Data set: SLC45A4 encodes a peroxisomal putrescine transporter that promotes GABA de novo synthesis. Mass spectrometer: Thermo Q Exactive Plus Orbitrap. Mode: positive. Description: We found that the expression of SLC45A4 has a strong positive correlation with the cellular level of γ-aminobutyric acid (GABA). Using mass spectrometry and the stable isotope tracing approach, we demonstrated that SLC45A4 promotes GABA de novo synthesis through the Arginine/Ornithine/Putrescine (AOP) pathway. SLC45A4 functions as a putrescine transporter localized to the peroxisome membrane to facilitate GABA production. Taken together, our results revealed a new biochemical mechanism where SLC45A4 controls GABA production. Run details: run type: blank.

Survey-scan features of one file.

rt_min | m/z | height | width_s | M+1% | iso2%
2.69 | 166.107 | 2.6e4 | 4 | - | -
2.69 | 388.253 | 2.3e4 | 5 | - | -
2.69 | 569.936 | 2.2e4 | 4 | - | -
2.70 | 183.078 | 2.0e4 | 2 | - | -
2.70 | 168.138 | 2.4e4 | 5 | - | -
2.70 | 103.087 | 2.4e4 | 13 | - | -
2.71 | 316.320 | 2.5e4 | 14 | - | -
2.71 | 200.164 | 2.6e4 | 6 | - | -
2.71 | 384.325 | 2.5e4 | 4 | - | -
2.71 | 196.004 | 2.5e4 | 11 | - | -
2.71 | 340.021 | 2.3e4 | 7 | - | -
2.72 | 307.062 | 3.0e4 | 60 | - | -
2.72 | 323.189 | 2.1e4 | 6 | - | -
2.72 | 180.995 | 2.0e4 | 2 | - | -
2.73 | 95.061 | 2.5e4 | 21 | - | -
2.73 | 188.092 | 2.3e4 | 3 | - | -
2.73 | 195.044 | 2.2e4 | 6 | - | -
2.73 | 256.263 | 2.1e4 | 6 | - | -
2.73 | 166.122 | 2.0e4 | 2 | - | -
2.73 | 248.004 | 2.3e4 | 7 | - | -
2.73 | 304.299 | 2.3e4 | 2 | - | -
2.73 | 135.080 | 2.2e4 | 8 | - | -
2.74 | 227.069 | 4.3e4 | 175 | - | -
2.74 | 125.107 | 2.8e4 | 12 | - | -
2.74 | 322.258 | 2.3e4 | 3 | - | -
2.74 | 161.096 | 2.1e4 | 5 | - | -
2.75 | 245.042 | 3.0e4 | 132 | - | -
2.75 | 227.183 | 2.6e4 | 7 | - | -
2.75 | 210.133 | 2.1e4 | 6 | - | -
2.75 | 237.169 | 2.5e4 | 8 | - | -
2.75 | 183.101 | 2.3e4 | 15 | - | -
2.76 | 207.078 | 2.7e4 | 12 | - | -
2.76 | 226.072 | 2.7e4 | 21 | - | -
2.76 | 279.093 | 2.3e4 | 6 | - | -
2.76 | 195.031 | 2.2e4 | 5 | - | -
2.76 | 264.180 | 2.2e4 | 6 | - | -
2.76 | 175.985 | 2.1e4 | 5 | - | -
2.76 | 107.071 | 2.5e4 | 4 | - | -
2.78 | 238.180 | 2.6e4 | 35 | - | -
2.78 | 196.952 | 2.5e4 | 5 | - | -
2.78 | 88.051 | 2.5e4 | 10 | - | -
2.78 | 246.170 | 2.1e4 | 7 | - | -
2.78 | 155.106 | 2.4e4 | 15 | - | -
2.78 | 286.201 | 2.3e4 | 6 | - | -
2.78 | 186.024 | 2.3e4 | 6 | - | -
2.78 | 282.894 | 2.2e4 | 8 | - | -
2.78 | 226.047 | 2.1e4 | 3 | - | -
2.78 | 149.013 | 2.0e4 | 2 | - | -
2.80 | 174.112 | 2.3e4 | 5 | - | -
2.80 | 153.091 | 2.2e4 | 5 | - | -
2.80 | 403.232 | 2.1e4 | 3 | - | -
2.80 | 142.086 | 2.6e4 | 46 | - | -
2.81 | 166.048 | 2.4e4 | 3 | - | -
2.81 | 200.164 | 2.4e4 | 8 | - | -
2.81 | 232.657 | 2.2e4 | 5 | - | -
2.81 | 141.066 | 2.5e4 | 9 | - | -
2.81 | 166.107 | 2.2e4 | 6 | - | -
2.81 | 256.190 | 2.1e4 | 5 | - | -
2.82 | 285.188 | 2.7e4 | 5 | - | -
2.82 | 134.081 | 2.7e4 | 96 | - | -
2.82 | 362.982 | 2.3e4 | 11 | - | -
2.83 | 324.041 | 2.2e4 | 1 | - | -
2.83 | 452.321 | 2.2e4 | 4 | - | -
2.83 | 318.191 | 2.1e4 | 4 | - | -
2.83 | 250.177 | 2.0e4 | 4 | - | -
2.83 | 294.206 | 2.4e4 | 5 | - | -
2.83 | 151.123 | 2.3e4 | 5 | - | -
2.83 | 316.320 | 2.3e4 | 12 | - | -
2.85 | 196.004 | 2.6e4 | 17 | - | -
2.85 | 130.123 | 2.5e4 | 18 | - | -
2.85 | 325.143 | 3.0e4 | 46 | - | -
2.85 | 162.969 | 2.5e4 | 23 | - | -
2.85 | 196.952 | 2.4e4 | 6 | - | -
2.86 | 144.102 | 2.4e4 | 5 | - | -
2.86 | 180.995 | 2.4e4 | 14 | - | -
2.86 | 161.096 | 2.4e4 | 6 | - | -
2.86 | 324.237 | 2.4e4 | 4 | - | -
2.86 | 107.070 | 2.3e4 | 6 | - | -
2.86 | 286.201 | 2.1e4 | 4 | - | -
2.87 | 572.933 | 2.8e4 | 37 | - | -
2.87 | 198.148 | 2.7e4 | 8 | - | -
2.87 | 262.112 | 2.6e4 | 11 | - | -
2.87 | 153.091 | 2.0e4 | 2 | - | -
2.88 | 420.278 | 3.0e4 | 113 | - | -
2.88 | 247.154 | 2.5e4 | 17 | - | -
2.88 | 372.318 | 2.2e4 | 10 | - | -
2.88 | 164.115 | 2.2e4 | 3 | - | -
2.90 | 264.180 | 2.2e4 | 3 | - | -
2.90 | 144.175 | 2.1e4 | 4 | - | -
2.90 | 265.176 | 3.2e4 | 128 | - | -
2.90 | 480.978 | 2.8e4 | 31 | - | -
2.90 | 322.258 | 2.8e4 | 61 | - | -
2.90 | 324.237 | 2.5e4 | 4 | - | -
2.90 | 109.101 | 2.1e4 | 10 | - | -
2.90 | 186.024 | 2.0e4 | 3 | - | -
2.91 | 326.998 | 2.5e4 | 36 | - | -
2.91 | 177.007 | 4.1e4 | 177 | - | -
2.91 | 215.157 | 3.0e4 | 125 | - | -
2.91 | 347.959 | 2.3e4 | 7 | - | -
2.91 | 248.169 | 2.1e4 | 3 | - | -
